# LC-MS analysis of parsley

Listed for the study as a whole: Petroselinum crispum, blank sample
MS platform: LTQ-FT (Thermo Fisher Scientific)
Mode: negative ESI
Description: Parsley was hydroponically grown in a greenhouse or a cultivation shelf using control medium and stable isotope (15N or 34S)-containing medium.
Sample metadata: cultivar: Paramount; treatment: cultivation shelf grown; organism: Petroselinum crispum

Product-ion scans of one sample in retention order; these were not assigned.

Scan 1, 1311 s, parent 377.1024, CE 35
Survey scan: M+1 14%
{"mz_array": [215.147, 339.237, 340.323, 341.294],
 "intensity_array": [4, 100, 7, 31]}

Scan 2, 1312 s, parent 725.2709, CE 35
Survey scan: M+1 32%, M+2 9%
{"mz_array": [267.010, 295.924, 342.389, 383.295, 384.301, 386.180, 497.925, 526.526, 678.450, 705.256],
 "intensity_array": [5, 14, 17, 31, 100, 50, 76, 21, 7, 40]}

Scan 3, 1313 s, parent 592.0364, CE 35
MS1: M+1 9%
{"mz_array": [313.003, 326.053, 334.076, 342.042, 392.131, 460.125, 461.168, 502.137, 504.183, 548.186],
 "intensity_array": [32, 28, 19, 16, 36, 100, 50, 20, 87, 82]}

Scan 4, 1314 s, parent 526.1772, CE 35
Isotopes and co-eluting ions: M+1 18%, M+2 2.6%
{"mz_array": [339.274, 358.978, 435.214, 437.317, 439.293, 463.219, 467.183, 481.121, 483.070, 492.002],
 "intensity_array": [16, 26, 84, 19, 27, 31, 100, 12, 56, 19]}

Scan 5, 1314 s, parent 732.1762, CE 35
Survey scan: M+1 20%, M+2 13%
{"mz_array": [392.203, 466.192, 468.232, 482.120, 494.250, 524.196, 600.201, 601.314, 642.253],
 "intensity_array": [3, 3, 7, 3, 2, 11, 100, 7, 3]}

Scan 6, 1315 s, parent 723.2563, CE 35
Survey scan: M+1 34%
{"mz_array": [383.205, 390.169, 515.319, 591.195, 703.394],
 "intensity_array": [24, 2, 5, 9, 100]}

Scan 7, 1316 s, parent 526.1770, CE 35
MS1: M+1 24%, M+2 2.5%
{"mz_array": [359.060, 388.288, 394.174, 395.355, 425.102, 435.259, 438.188, 467.375, 483.242, 509.044],
 "intensity_array": [32, 9, 8, 8, 13, 100, 14, 83, 60, 42]}

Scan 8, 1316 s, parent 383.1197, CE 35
{"mz_array": [112.872, 114.895, 174.863, 207.185, 305.168, 321.218, 323.063, 337.120, 365.278, 366.089],
 "intensity_array": [21, 20, 37, 19, 25, 23, 38, 16, 100, 10]}

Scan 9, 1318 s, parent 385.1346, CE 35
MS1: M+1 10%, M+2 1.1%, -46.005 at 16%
{"mz_array": [339.164],
 "intensity_array": [100]}

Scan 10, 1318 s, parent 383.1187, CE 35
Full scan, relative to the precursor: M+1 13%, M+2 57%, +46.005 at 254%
{"mz_array": [112.924, 161.053, 175.069, 207.128, 213.233, 295.152, 305.141, 323.194, 345.336, 365.182],
 "intensity_array": [28, 18, 78, 100, 28, 32, 61, 62, 32, 66]}

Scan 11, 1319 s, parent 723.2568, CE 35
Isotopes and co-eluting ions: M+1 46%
{"mz_array": [383.212, 515.120, 591.471, 703.514],
 "intensity_array": [21, 2, 5, 100]}

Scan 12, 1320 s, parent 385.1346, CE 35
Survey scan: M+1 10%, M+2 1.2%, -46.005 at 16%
{"mz_array": [339.158],
 "intensity_array": [100]}

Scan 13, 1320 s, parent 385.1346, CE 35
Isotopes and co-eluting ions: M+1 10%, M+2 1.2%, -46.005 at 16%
{"mz_array": [339.189, 340.166],
 "intensity_array": [8, 100]}

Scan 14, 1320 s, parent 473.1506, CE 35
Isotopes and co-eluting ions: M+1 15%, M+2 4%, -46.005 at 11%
{"mz_array": [170.090, 306.237, 342.112, 381.193, 383.193, 401.103, 427.055, 453.254, 454.820, 455.453],
 "intensity_array": [19, 12, 13, 19, 41, 63, 54, 100, 40, 65]}

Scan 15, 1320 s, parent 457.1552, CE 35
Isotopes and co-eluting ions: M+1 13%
{"mz_array": [185.129, 217.107, 272.233, 324.943, 339.266, 365.234, 399.154, 409.200, 411.182, 439.232],
 "intensity_array": [18, 26, 12, 18, 100, 20, 34, 17, 68, 24]}

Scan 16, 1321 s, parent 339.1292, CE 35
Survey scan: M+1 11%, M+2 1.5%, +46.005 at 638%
{"mz_array": [113.013, 118.888, 143.002, 161.051, 162.041, 179.058, 207.078, 208.084, 209.092, 294.204],
 "intensity_array": [6, 3, 5, 11, 5, 18, 84, 100, 42, 4]}

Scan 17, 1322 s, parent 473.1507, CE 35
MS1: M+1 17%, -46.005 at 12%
{"mz_array": [269.010, 325.266, 341.313, 381.112, 383.219, 387.012, 401.451, 427.275, 453.177, 455.249],
 "intensity_array": [18, 7, 15, 14, 15, 11, 10, 14, 40, 100]}

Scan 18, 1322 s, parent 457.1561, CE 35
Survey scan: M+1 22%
{"mz_array": [244.816, 256.820, 295.313, 339.223, 365.008, 369.212, 411.191, 413.326, 439.406, 447.819],
 "intensity_array": [12, 16, 14, 100, 12, 28, 51, 15, 20, 28]}

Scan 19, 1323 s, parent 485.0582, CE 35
{"mz_array": [143.893, 145.031, 292.219, 339.100, 341.216, 393.984, 438.431, 439.343, 440.977, 467.168],
 "intensity_array": [9, 100, 7, 21, 36, 6, 10, 6, 4, 96]}

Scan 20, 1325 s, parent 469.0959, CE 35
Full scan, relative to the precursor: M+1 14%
{"mz_array": [339.174, 340.319, 362.280, 368.246, 379.202, 381.336, 382.134, 384.965, 393.186, 422.967],
 "intensity_array": [100, 14, 6, 3, 4, 4, 3, 61, 3, 82]}

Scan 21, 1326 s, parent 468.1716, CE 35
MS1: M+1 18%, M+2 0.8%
{"mz_array": [339.267, 340.167, 365.211, 383.131, 385.089, 409.809, 422.941, 424.080, 451.277],
 "intensity_array": [54, 14, 3, 2, 89, 3, 100, 2, 4]}

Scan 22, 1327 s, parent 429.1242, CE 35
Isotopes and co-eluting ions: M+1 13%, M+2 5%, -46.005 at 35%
{"mz_array": [237.004, 296.996, 339.160, 341.275, 363.195, 383.188, 411.055],
 "intensity_array": [7, 10, 58, 5, 2, 100, 3]}

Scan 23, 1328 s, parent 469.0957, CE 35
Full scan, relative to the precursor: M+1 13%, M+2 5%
{"mz_array": [335.094, 339.182, 340.313, 363.201, 364.187, 371.310, 383.950, 385.028, 409.381, 422.953],
 "intensity_array": [4, 100, 5, 5, 5, 3, 2, 49, 2, 60]}

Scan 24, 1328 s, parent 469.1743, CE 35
{"mz_array": [339.194, 340.263, 383.157, 384.953, 422.998, 424.249],
 "intensity_array": [64, 19, 5, 82, 100, 3]}

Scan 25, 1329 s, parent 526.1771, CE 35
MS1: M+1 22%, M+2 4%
{"mz_array": [283.226, 324.194, 383.707, 393.391, 394.156, 395.089, 397.311, 464.124, 480.071, 482.094],
 "intensity_array": [6, 8, 4, 12, 63, 5, 3, 4, 5, 100]}

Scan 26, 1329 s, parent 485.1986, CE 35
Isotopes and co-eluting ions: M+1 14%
{"mz_array": [145.069, 323.011, 339.244, 341.285, 383.057, 392.400, 395.251, 396.023, 439.267, 467.157],
 "intensity_array": [100, 3, 15, 27, 5, 3, 5, 3, 19, 83]}

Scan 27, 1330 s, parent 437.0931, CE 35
{"mz_array": [273.305, 277.102, 288.896, 292.164, 307.180, 365.098, 391.082, 393.018, 401.001, 419.037],
 "intensity_array": [10, 10, 7, 15, 8, 10, 100, 14, 10, 29]}

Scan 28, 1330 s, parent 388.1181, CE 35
{"mz_array": [340.259, 341.258, 342.241],
 "intensity_array": [7, 14, 100]}

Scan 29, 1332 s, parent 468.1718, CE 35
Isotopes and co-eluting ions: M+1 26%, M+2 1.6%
{"mz_array": [242.806, 248.922, 339.244, 383.333, 392.432, 445.807],
 "intensity_array": [3, 6, 100, 4, 2, 4]}

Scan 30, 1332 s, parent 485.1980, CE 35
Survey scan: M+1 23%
{"mz_array": [144.960, 323.138, 339.158, 341.215, 394.085, 395.265, 397.212, 439.312, 450.993, 467.127],
 "intensity_array": [100, 3, 31, 30, 5, 4, 8, 17, 3, 78]}

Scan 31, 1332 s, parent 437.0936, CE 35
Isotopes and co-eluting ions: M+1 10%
{"mz_array": [306.278, 333.179, 339.263, 349.111, 350.188, 352.867, 361.220, 390.652, 391.265, 419.014],
 "intensity_array": [5, 6, 8, 13, 8, 20, 21, 31, 100, 24]}

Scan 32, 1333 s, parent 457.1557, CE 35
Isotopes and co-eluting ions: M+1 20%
{"mz_array": [279.175, 281.047, 296.101, 297.720, 307.074, 327.310, 341.099, 412.245, 423.310, 430.870],
 "intensity_array": [44, 43, 48, 46, 92, 68, 43, 62, 100, 54]}

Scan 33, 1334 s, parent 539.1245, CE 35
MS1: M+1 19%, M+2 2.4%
{"mz_array": [198.920, 363.340, 383.141, 389.150, 407.001, 455.037, 493.100, 501.247, 503.197, 522.372],
 "intensity_array": [100, 23, 40, 20, 15, 31, 41, 41, 17, 16]}

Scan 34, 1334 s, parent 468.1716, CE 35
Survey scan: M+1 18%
{"mz_array": [186.053, 319.226, 339.164, 363.190, 424.165, 448.383],
 "intensity_array": [4, 4, 100, 3, 5, 2]}

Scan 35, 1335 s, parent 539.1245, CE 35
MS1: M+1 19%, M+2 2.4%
{"mz_array": [198.994, 200.041, 377.048, 394.214, 426.338, 451.791, 494.358, 495.839, 509.922, 522.083],
 "intensity_array": [53, 25, 19, 41, 18, 31, 31, 100, 21, 48]}

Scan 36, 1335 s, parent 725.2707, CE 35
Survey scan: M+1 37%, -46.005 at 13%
{"mz_array": [383.207, 384.460, 385.138, 394.299, 401.187, 443.317, 517.411, 684.125, 705.180, 708.152],
 "intensity_array": [80, 19, 100, 20, 15, 8, 13, 29, 61, 6]}

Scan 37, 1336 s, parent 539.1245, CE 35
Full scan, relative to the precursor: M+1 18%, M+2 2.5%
{"mz_array": [199.047, 331.036, 346.923, 455.322, 465.437, 466.902, 493.239, 501.239, 503.138, 521.197],
 "intensity_array": [100, 7, 23, 8, 8, 13, 12, 34, 9, 23]}

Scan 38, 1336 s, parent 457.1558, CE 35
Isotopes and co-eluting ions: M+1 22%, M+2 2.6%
{"mz_array": [156.046, 272.135, 281.138, 339.151, 340.369, 370.175, 412.174, 414.132, 415.011, 441.189],
 "intensity_array": [40, 49, 76, 78, 36, 56, 100, 90, 32, 91]}

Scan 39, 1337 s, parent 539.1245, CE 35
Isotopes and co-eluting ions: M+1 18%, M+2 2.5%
{"mz_array": [198.866, 364.177, 394.226, 407.447, 423.853, 426.415, 492.309, 494.388, 496.080, 502.414],
 "intensity_array": [14, 26, 50, 17, 15, 17, 14, 100, 66, 44]}

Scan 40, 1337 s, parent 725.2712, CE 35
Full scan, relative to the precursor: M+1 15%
{"mz_array": [383.320, 385.419, 419.142, 423.184, 577.539, 593.114, 620.944, 704.363, 705.446, 707.549],
 "intensity_array": [100, 16, 39, 13, 21, 70, 35, 55, 49, 8]}

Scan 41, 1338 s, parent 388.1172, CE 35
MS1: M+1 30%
{"mz_array": [340.291, 341.386, 342.220],
 "intensity_array": [6, 16, 100]}

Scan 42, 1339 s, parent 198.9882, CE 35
{"mz_array": [154.973],
 "intensity_array": [100]}

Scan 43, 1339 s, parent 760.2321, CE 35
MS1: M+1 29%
{"mz_array": [333.074, 420.230, 536.059, 614.258, 628.202, 635.019, 659.485, 670.378, 686.129, 730.878],
 "intensity_array": [34, 100, 78, 55, 28, 65, 38, 18, 28, 30]}

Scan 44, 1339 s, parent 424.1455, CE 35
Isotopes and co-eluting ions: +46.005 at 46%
{"mz_array": [272.088, 339.181],
 "intensity_array": [3, 100]}

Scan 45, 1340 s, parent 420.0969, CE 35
{"mz_array": [170.997, 258.057, 333.146],
 "intensity_array": [3, 5, 100]}

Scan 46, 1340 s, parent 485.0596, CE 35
{"mz_array": [145.036, 336.299, 339.203, 341.106, 392.122, 396.168, 397.352, 437.390, 439.209, 467.127],
 "intensity_array": [100, 8, 13, 22, 8, 32, 13, 6, 25, 70]}

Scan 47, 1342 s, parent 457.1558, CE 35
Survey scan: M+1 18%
{"mz_array": [268.016, 313.127, 375.273, 383.300, 398.171, 412.925, 415.248, 427.283, 440.881, 444.244],
 "intensity_array": [37, 33, 69, 93, 38, 77, 68, 48, 100, 42]}

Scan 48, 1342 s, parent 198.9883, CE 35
{"mz_array": [154.912],
 "intensity_array": [100]}

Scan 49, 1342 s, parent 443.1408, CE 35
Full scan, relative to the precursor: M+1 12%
{"mz_array": [260.126, 327.991, 339.292, 365.143, 380.100, 383.134, 395.064, 397.129, 398.877, 425.084],
 "intensity_array": [5, 11, 57, 7, 13, 6, 10, 100, 5, 9]}

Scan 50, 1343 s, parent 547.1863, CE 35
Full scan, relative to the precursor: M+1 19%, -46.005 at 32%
{"mz_array": [321.926, 339.368, 385.283, 455.426, 456.780, 461.146, 501.257, 526.908, 529.005],
 "intensity_array": [2, 5, 2, 9, 8, 10, 100, 15, 2]}

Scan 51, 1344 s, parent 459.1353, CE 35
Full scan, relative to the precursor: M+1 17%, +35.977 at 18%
{"mz_array": [177.100, 224.060, 297.274, 305.030, 306.126, 307.125, 333.296, 363.379, 375.264, 441.267],
 "intensity_array": [13, 16, 21, 18, 12, 13, 24, 10, 37, 100]}

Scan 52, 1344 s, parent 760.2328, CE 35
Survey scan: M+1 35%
{"mz_array": [257.964, 332.930, 417.786, 420.144, 478.072, 568.154, 658.815],
 "intensity_array": [17, 2, 6, 100, 3, 12, 8]}

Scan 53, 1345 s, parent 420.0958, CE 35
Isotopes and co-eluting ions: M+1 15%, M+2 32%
{"mz_array": [170.851, 258.031, 333.147],
 "intensity_array": [4, 7, 100]}

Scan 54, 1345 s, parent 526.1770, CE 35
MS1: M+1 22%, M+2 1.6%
{"mz_array": [332.079, 341.248, 411.441, 412.942, 416.126, 482.218, 484.052, 485.388, 490.412, 498.338],
 "intensity_array": [24, 73, 24, 43, 17, 100, 68, 28, 25, 14]}

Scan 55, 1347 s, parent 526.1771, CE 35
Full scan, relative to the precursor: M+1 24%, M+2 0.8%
{"mz_array": [284.905, 359.076, 393.126, 394.890, 439.454, 467.177, 481.250, 482.902, 507.211, 509.563],
 "intensity_array": [18, 49, 17, 64, 26, 33, 100, 85, 19, 24]}

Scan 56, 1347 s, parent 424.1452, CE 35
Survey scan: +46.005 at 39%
{"mz_array": [272.235, 308.298, 339.214, 380.193],
 "intensity_array": [7, 4, 100, 3]}

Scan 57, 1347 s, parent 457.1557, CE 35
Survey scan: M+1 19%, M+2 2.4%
{"mz_array": [225.910, 268.061, 268.838, 272.073, 281.172, 306.261, 333.261, 334.319, 413.075, 441.185],
 "intensity_array": [25, 40, 41, 30, 90, 67, 32, 27, 79, 100]}

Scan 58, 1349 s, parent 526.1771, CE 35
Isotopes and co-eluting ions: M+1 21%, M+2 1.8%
{"mz_array": [241.182, 359.121, 360.243, 395.217, 398.177, 409.153, 426.890, 438.723, 467.260, 481.066],
 "intensity_array": [19, 32, 40, 34, 28, 41, 33, 19, 100, 18]}

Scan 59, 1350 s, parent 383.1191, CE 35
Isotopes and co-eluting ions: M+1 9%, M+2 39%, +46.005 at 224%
{"mz_array": [161.204, 174.892, 207.053, 251.142, 305.146, 306.697, 321.288, 323.158, 336.986, 365.165],
 "intensity_array": [15, 26, 100, 24, 22, 10, 15, 56, 12, 70]}

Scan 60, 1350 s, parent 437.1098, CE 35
{"mz_array": [190.898, 237.252, 360.868, 377.073, 391.240, 393.101, 393.924, 401.137, 419.013, 420.297],
 "intensity_array": [17, 16, 25, 15, 100, 20, 16, 15, 19, 15]}

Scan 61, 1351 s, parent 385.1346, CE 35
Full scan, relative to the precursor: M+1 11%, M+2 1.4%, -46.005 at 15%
{"mz_array": [339.135],
 "intensity_array": [100]}

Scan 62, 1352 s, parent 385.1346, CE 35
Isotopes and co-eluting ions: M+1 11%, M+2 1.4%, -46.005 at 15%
{"mz_array": [339.322, 340.239],
 "intensity_array": [10, 100]}

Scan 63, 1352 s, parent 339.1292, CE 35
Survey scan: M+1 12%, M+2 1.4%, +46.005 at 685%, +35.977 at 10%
{"mz_array": [101.006, 112.855, 119.008, 142.923, 161.007, 179.010, 207.137, 208.055, 209.081, 297.195],
 "intensity_array": [7, 13, 8, 20, 12, 63, 100, 73, 80, 8]}

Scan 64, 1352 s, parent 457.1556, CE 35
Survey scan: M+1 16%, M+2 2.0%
{"mz_array": [212.223, 330.168, 333.389, 340.944, 355.236, 363.125, 413.019, 415.215, 441.266, 442.306],
 "intensity_array": [18, 21, 19, 24, 24, 30, 100, 89, 26, 15]}

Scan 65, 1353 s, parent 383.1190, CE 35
{"mz_array": [112.946, 157.003, 175.161, 207.080, 251.128, 291.285, 305.067, 321.352, 323.150, 365.164],
 "intensity_array": [32, 28, 32, 71, 26, 12, 21, 19, 100, 86]}

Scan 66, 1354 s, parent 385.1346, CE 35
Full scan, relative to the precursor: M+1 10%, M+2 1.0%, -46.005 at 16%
{"mz_array": [339.149],
 "intensity_array": [100]}

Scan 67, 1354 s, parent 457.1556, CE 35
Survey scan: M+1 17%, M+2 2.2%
{"mz_array": [161.053, 239.869, 297.823, 334.277, 339.343, 341.247, 369.000, 385.996, 411.302, 439.685],
 "intensity_array": [19, 20, 61, 22, 82, 100, 30, 52, 75, 32]}

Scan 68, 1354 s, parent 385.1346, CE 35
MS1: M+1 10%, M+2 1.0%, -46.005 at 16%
{"mz_array": [339.381, 340.225],
 "intensity_array": [12, 100]}

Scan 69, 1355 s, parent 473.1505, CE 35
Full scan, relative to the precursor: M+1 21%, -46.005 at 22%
{"mz_array": [239.206, 282.022, 358.297, 376.996, 383.386, 388.684, 427.047, 429.328, 453.092, 455.172],
 "intensity_array": [10, 7, 18, 6, 10, 17, 18, 46, 52, 100]}

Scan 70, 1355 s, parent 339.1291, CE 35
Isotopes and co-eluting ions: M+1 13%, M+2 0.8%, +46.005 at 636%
{"mz_array": [112.883, 118.913, 143.022, 160.988, 162.005, 179.041, 207.109, 208.078, 209.121, 323.277],
 "intensity_array": [8, 10, 10, 22, 8, 71, 100, 62, 68, 8]}

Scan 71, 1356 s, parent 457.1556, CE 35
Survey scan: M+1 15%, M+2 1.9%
{"mz_array": [156.967, 205.011, 237.256, 288.003, 334.415, 339.014, 349.937, 385.210, 412.187, 413.064],
 "intensity_array": [17, 28, 17, 37, 23, 24, 22, 29, 18, 100]}

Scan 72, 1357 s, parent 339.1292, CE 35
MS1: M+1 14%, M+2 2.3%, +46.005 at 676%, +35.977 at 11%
{"mz_array": [161.002, 162.071, 207.072, 208.053],
 "intensity_array": [9, 2, 100, 40]}

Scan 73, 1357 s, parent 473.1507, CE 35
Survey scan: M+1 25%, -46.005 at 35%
{"mz_array": [265.012, 341.325, 357.220, 358.172, 426.374, 427.104, 437.296, 453.165, 454.475, 455.169],
 "intensity_array": [20, 14, 19, 13, 22, 66, 20, 100, 43, 66]}

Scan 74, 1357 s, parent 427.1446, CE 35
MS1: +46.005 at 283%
{"mz_array": [165.078, 173.066, 233.078, 251.136, 264.925, 329.229, 339.248, 381.195, 383.273, 408.938],
 "intensity_array": [31, 14, 12, 25, 11, 34, 100, 79, 52, 28]}

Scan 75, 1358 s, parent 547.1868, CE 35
{"mz_array": [204.915, 360.240, 371.225, 458.491, 475.554, 501.206],
 "intensity_array": [5, 3, 4, 3, 8, 100]}

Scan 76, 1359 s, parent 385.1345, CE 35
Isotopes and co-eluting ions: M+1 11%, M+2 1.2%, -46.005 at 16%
{"mz_array": [339.182, 341.123],
 "intensity_array": [3, 100]}

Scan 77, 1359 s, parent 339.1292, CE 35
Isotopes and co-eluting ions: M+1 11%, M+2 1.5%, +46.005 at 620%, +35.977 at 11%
{"mz_array": [101.094, 112.973, 160.984, 162.057, 207.104, 208.154, 293.156],
 "intensity_array": [2, 2, 8, 3, 100, 57, 2]}

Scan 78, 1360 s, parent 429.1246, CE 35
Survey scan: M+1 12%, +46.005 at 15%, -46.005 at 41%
{"mz_array": [157.819, 191.074, 251.901, 297.251, 339.195, 340.760, 369.325, 383.168, 384.909, 411.143],
 "intensity_array": [2, 6, 4, 3, 51, 11, 2, 100, 6, 7]}

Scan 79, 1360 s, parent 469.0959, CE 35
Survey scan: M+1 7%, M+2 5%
{"mz_array": [133.103, 275.078, 279.878, 338.658, 339.284, 340.249, 385.106, 407.311, 423.020, 424.502],
 "intensity_array": [3, 4, 6, 11, 63, 9, 100, 6, 71, 13]}

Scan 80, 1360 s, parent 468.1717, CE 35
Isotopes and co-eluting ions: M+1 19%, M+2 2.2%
{"mz_array": [339.124, 347.115, 384.928, 398.218, 423.016, 424.855],
 "intensity_array": [24, 3, 84, 3, 100, 2]}

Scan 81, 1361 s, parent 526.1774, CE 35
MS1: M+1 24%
{"mz_array": [330.179, 394.223, 395.418, 409.332, 434.480, 480.325, 482.079, 482.761, 489.804, 496.097],
 "intensity_array": [7, 100, 10, 7, 6, 13, 84, 12, 11, 4]}

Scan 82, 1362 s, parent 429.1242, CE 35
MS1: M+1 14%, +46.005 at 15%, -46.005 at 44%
{"mz_array": [191.160, 236.741, 311.044, 339.218, 341.241, 368.169, 381.656, 383.176, 385.044, 411.030],
 "intensity_array": [9, 3, 3, 62, 12, 3, 3, 100, 3, 4]}

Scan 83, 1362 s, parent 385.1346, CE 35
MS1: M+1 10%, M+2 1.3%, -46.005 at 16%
{"mz_array": [339.193, 340.378, 341.181],
 "intensity_array": [4, 18, 100]}

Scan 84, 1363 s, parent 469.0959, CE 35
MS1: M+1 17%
{"mz_array": [288.096, 289.124, 339.271, 384.138, 385.025, 407.099, 409.433, 411.284, 422.930, 451.257],
 "intensity_array": [7, 11, 70, 2, 66, 2, 4, 2, 100, 13]}

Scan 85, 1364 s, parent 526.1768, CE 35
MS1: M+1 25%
{"mz_array": [288.115, 359.191, 376.363, 394.277, 407.836, 435.452, 438.090, 482.118, 508.032],
 "intensity_array": [2, 2, 7, 73, 6, 2, 21, 100, 4]}

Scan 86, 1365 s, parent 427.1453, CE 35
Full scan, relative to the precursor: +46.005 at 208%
{"mz_array": [175.077, 328.871, 335.182, 339.270, 347.366, 367.210, 381.116, 383.209, 389.950, 409.132],
 "intensity_array": [17, 32, 29, 68, 21, 39, 71, 100, 24, 67]}

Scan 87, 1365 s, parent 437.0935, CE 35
{"mz_array": [307.022, 311.057, 322.895, 333.077, 344.940, 379.362, 391.184, 392.224, 393.129, 401.020],
 "intensity_array": [80, 20, 25, 97, 48, 21, 61, 55, 100, 21]}

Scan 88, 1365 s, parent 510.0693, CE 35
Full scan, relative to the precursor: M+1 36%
{"mz_array": [243.999, 245.052, 260.044, 302.128, 334.158, 378.132, 379.184, 392.203, 420.279, 491.984],
 "intensity_array": [33, 11, 10, 7, 25, 100, 84, 33, 33, 21]}

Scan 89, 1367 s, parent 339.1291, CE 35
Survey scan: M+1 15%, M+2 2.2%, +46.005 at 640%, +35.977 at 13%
{"mz_array": [160.976, 207.052],
 "intensity_array": [8, 100]}

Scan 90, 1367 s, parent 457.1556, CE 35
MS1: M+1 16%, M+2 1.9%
{"mz_array": [308.191, 311.936, 362.875, 412.231, 414.267, 420.447, 425.783, 426.489, 428.265, 440.305],
 "intensity_array": [13, 12, 13, 13, 100, 48, 30, 32, 14, 22]}

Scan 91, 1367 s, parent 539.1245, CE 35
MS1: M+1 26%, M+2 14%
{"mz_array": [198.821, 318.166, 383.184, 407.818, 409.178, 421.295, 495.244, 503.434, 521.229, 522.307],
 "intensity_array": [40, 24, 93, 73, 38, 18, 64, 100, 30, 32]}

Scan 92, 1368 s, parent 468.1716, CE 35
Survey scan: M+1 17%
{"mz_array": [141.010, 262.185, 288.033, 339.212, 376.329, 381.421, 382.455, 409.252, 448.313, 449.948],
 "intensity_array": [8, 14, 13, 100, 4, 4, 8, 4, 6, 5]}

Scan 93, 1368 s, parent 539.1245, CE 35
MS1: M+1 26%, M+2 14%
{"mz_array": [207.133, 252.088, 377.332, 384.387, 436.297, 454.273, 460.238, 494.368, 495.594, 522.205],
 "intensity_array": [26, 35, 42, 100, 29, 44, 31, 31, 61, 70]}

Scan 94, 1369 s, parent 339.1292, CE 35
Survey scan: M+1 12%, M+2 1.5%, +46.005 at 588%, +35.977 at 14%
{"mz_array": [100.984, 161.006, 207.040, 233.095],
 "intensity_array": [2, 8, 100, 2]}

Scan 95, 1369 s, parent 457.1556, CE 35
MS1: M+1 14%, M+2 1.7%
{"mz_array": [229.997, 281.029, 296.035, 326.795, 329.030, 384.022, 393.192, 398.168, 423.448, 440.359],
 "intensity_array": [28, 26, 100, 34, 39, 31, 38, 97, 56, 36]}

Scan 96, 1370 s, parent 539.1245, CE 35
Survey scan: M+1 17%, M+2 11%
{"mz_array": [198.871, 307.042, 321.100, 383.215, 421.247, 442.252, 443.135, 501.356, 507.503, 519.049],
 "intensity_array": [17, 12, 15, 100, 13, 10, 10, 27, 8, 12]}

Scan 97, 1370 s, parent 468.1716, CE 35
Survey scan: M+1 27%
{"mz_array": [195.148, 224.016, 250.192, 275.920, 336.916, 339.169, 354.386, 406.425, 424.076, 450.202],
 "intensity_array": [3, 3, 3, 3, 12, 100, 3, 7, 23, 9]}

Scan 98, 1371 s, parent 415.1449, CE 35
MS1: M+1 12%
{"mz_array": [301.775, 339.146, 369.165, 397.262],
 "intensity_array": [5, 9, 100, 2]}

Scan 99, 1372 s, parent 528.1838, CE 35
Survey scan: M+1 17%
{"mz_array": [364.204, 390.236, 394.217, 408.287, 484.175, 510.360],
 "intensity_array": [11, 4, 7, 100, 3, 10]}

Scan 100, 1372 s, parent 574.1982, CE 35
{"mz_array": [392.187, 440.970, 442.152, 470.206, 483.839, 486.185, 487.123, 528.112, 530.332, 556.574],
 "intensity_array": [18, 27, 49, 27, 100, 74, 30, 46, 49, 27]}
